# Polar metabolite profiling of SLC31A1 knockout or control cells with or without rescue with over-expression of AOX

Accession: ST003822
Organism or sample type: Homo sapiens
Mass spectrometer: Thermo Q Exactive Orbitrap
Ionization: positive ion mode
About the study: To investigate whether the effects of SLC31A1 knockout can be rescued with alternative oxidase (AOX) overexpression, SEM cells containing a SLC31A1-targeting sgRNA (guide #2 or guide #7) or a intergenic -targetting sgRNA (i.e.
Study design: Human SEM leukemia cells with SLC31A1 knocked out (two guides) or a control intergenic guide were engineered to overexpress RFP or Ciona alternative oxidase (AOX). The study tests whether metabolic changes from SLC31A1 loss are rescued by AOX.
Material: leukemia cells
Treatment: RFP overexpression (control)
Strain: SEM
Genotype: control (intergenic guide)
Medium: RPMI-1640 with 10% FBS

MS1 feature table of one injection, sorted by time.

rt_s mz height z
587 292.114 1.9e5 -
587 602.155 1.2e5 -
587 124.039 9.5e4 -
587 253.067 8.2e4 -
587 332.097 8.0e4 -
587 222.097 7.9e4 -
587 264.090 7.9e4 -
587 140.034 6.8e4 -
587 305.097 6.7e4 -
587 166.087 6.1e4 -
588 113.107 2.8e5 -
588 660.041 1.7e5 -
588 224.077 1.6e5 -
588 277.055 1.4e5 -
588 331.065 1.0e5 -
588 172.061 9.7e4 -
588 194.045 8.8e4 -
588 200.056 8.6e4 -
588 498.144 8.0e4 -
588 412.107 7.8e4 -
588 218.066 7.7e4 -
588 309.226 7.0e4 -
588 184.104 6.9e4 -
588 150.067 6.2e4 -
588 129.066 6.0e4 -
588 258.080 5.7e4 -
590 450.004 1.9e5 1
590 156.029 8.4e4 -
590 74.023 8.2e4 -
590 362.107 8.0e4 -
590 172.080 8.0e4 -
590 583.069 5.2e4 -
591 509.043 1.8e5 -
591 205.082 1.7e5 -
591 235.056 1.3e5 -
591 194.118 1.2e5 -
591 633.080 1.2e5 -
591 465.991 1.1e5 -
591 239.149 1.1e5 -
591 425.128 9.5e4 -
591 95.006 7.4e4 -
591 165.114 5.8e4 -
591 127.039 5.8e4 -
591 107.008 5.8e4 -
591 182.165 5.6e4 -
591 428.272 4.7e4 -
593 347.096 2.9e5 -
593 877.038 2.6e5 1
593 167.068 1.6e5 -
593 97.028 1.4e5 -
593 190.108 1.2e5 -
593 752.065 1.2e5 -
593 173.056 1.1e5 -
593 306.081 1.1e5 -
593 489.114 1.0e5 -
593 238.092 9.6e4 -
593 157.134 9.5e4 -
593 202.071 9.2e4 -
593 473.132 8.1e4 -
593 96.044 8.1e4 -
593 965.093 8.1e4 -
593 97.027 6.8e4 -
593 407.117 6.4e4 -
593 137.071 5.9e4 -
593 512.160 5.8e4 -
593 137.059 5.2e4 -
594 189.196 3.3e5 -
594 174.040 2.1e5 -
594 112.039 2.0e5 -
594 144.138 1.2e5 -
594 508.186 8.6e4 -
594 791.148 8.6e4 -
594 212.043 8.5e4 -
594 213.087 8.4e4 -
594 230.140 8.0e4 -
594 452.321 7.7e4 -
594 427.996 7.2e4 -
594 755.133 6.6e4 -
594 134.117 6.3e4 -
594 488.003 5.9e4 -
594 296.063 5.8e4 -
596 166.078 2.9e5 -
596 405.008 1.9e5 -
596 422.035 1.1e5 -
596 72.044 1.1e5 -
596 251.185 1.1e5 -
596 146.980 6.6e4 -
596 661.043 5.4e4 -
597 164.103 3.3e5 -
597 124.087 3.0e5 -
597 402.086 2.4e5 -
597 384.076 2.2e5 -
597 277.102 1.8e5 -
597 428.082 1.8e5 -
597 184.047 1.4e5 -
597 380.117 1.4e5 -
597 168.065 1.4e5 -
597 451.119 1.3e5 -
597 338.119 1.3e5 -
597 323.107 1.2e5 -
